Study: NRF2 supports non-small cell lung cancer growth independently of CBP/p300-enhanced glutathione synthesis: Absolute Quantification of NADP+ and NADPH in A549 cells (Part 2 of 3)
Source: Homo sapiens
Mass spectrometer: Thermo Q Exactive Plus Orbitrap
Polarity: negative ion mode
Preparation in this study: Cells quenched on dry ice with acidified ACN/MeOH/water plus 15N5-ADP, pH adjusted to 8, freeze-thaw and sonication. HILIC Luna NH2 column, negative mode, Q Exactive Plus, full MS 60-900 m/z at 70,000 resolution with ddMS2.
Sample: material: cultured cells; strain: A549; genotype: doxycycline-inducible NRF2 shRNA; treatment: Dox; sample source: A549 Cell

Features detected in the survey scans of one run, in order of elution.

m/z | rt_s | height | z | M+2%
155.947 | 236 | 1.9e6 | - | -
61.989 | 236 | 1.1e6 | - | -
96.970 | 236 | 8.9e5 | - | -
132.982 | 236 | 3.6e5 | - | -
172.951 | 236 | 1.0e5 | - | -
172.951 | 236 | 9.7e4 | - | -
60.017 | 237 | 1.8e6 | - | -
131.035 | 237 | 6.2e4 | - | -
60.017 | 238 | 1.9e6 | - | -
94.981 | 238 | 1.1e6 | - | -
175.025 | 238 | 1.2e5 | - | -
61.989 | 238 | 1.1e6 | - | -
154.941 | 238 | 1.3e5 | - | -
96.970 | 238 | 8.7e5 | 1 | -
191.020 | 239 | 6.2e5 | - | -
116.929 | 239 | 2.7e5 | - | -
99.007 | 239 | 1.9e5 | - | -
82.955 | 240 | 4.8e5 | - | -
155.002 | 240 | 4.0e5 | - | -
61.021 | 240 | 6.6e4 | - | -
142.021 | 241 | 1.4e6 | - | -
76.970 | 241 | 3.3e5 | - | -
94.981 | 242 | 1.1e6 | - | -
184.986 | 242 | 2.7e5 | - | -
300.001 | 242 | 1.2e5 | 2 | -
579.028 | 242 | 6.7e5 | 1 | 6
289.010 | 242 | 2.6e5 | 2 | -
117.020 | 242 | 1.3e5 | - | -
60.017 | 243 | 1.8e6 | 1 | -
78.959 | 243 | 8.0e5 | - | -
402.995 | 243 | 1.2e5 | - | -
601.010 | 243 | 1.0e5 | 1 | -
82.954 | 243 | 4.8e5 | - | -
278.930 | 243 | 6.5e4 | - | -
172.951 | 244 | 1.0e5 | - | -
155.947 | 244 | 1.9e6 | - | -
61.021 | 244 | 6.3e4 | - | -
132.982 | 244 | 3.3e5 | - | -
129.020 | 245 | 6.4e5 | - | -
366.994 | 245 | 8.6e4 | - | -
60.017 | 245 | 1.9e6 | - | -
310.902 | 245 | 5.1e5 | 1 | -
116.929 | 245 | 2.4e5 | - | -
112.986 | 245 | 1.1e5 | - | -
83.025 | 246 | 1.8e5 | - | -
168.991 | 246 | 1.8e5 | - | -
155.947 | 246 | 1.7e6 | - | -
129.020 | 246 | 9.3e5 | 1 | -
85.030 | 246 | 5.6e5 | 1 | -
111.009 | 246 | 2.0e5 | - | -
142.021 | 247 | 1.4e6 | - | -
175.043 | 247 | 1.3e6 | - | -
76.970 | 247 | 3.2e5 | - | -
370.869 | 247 | 2.9e5 | - | -
258.921 | 247 | 1.7e5 | - | -
294.889 | 247 | 1.5e5 | - | -
337.898 | 247 | 7.3e4 | - | -
73.030 | 249 | 3.8e5 | - | -
94.981 | 250 | 1.1e6 | - | -
60.017 | 250 | 1.9e6 | - | -
132.982 | 251 | 3.4e5 | - | -
155.947 | 251 | 1.8e6 | - | -
96.970 | 251 | 5.8e5 | - | -
76.970 | 251 | 3.1e5 | - | -
60.017 | 252 | 1.8e6 | - | -
175.043 | 252 | 1.3e6 | - | -
82.954 | 252 | 4.5e5 | - | -
370.924 | 252 | 7.6e4 | - | -
173.958 | 252 | 1.4e6 | - | -
94.981 | 252 | 1.2e6 | - | -
174.955 | 252 | 9.5e5 | - | -
78.959 | 252 | 6.0e5 | - | -
73.030 | 252 | 3.9e5 | - | -
76.970 | 253 | 3.1e5 | - | -
96.970 | 254 | 4.7e5 | - | -
78.959 | 255 | 5.7e5 | - | -
83.025 | 255 | 1.9e5 | - | -
166.975 | 255 | 6.8e4 | - | -
96.970 | 256 | 4.6e5 | - | -
402.995 | 257 | 7.5e4 | - | -
371.869 | 257 | 8.3e4 | - | -
60.017 | 258 | 1.6e6 | - | -
96.970 | 258 | 4.3e5 | - | -
336.899 | 258 | 2.8e5 | - | -
310.036 | 258 | 1.2e5 | - | -
155.947 | 258 | 1.8e6 | - | -
60.017 | 258 | 1.8e6 | 1 | -
292.892 | 258 | 9.9e5 | - | -
132.982 | 258 | 3.2e5 | - | -
293.891 | 258 | 1.9e5 | - | -
83.025 | 258 | 1.7e5 | - | -
401.078 | 258 | 1.5e5 | - | -
60.017 | 259 | 1.7e6 | 1 | -
96.970 | 260 | 4.0e5 | - | -
60.017 | 260 | 1.7e6 | - | -
175.043 | 260 | 1.2e6 | - | -
173.958 | 260 | 1.2e6 | - | -
96.970 | 260 | 4.5e5 | - | -
94.981 | 260 | 1.1e6 | - | -
83.025 | 260 | 1.9e5 | - | -
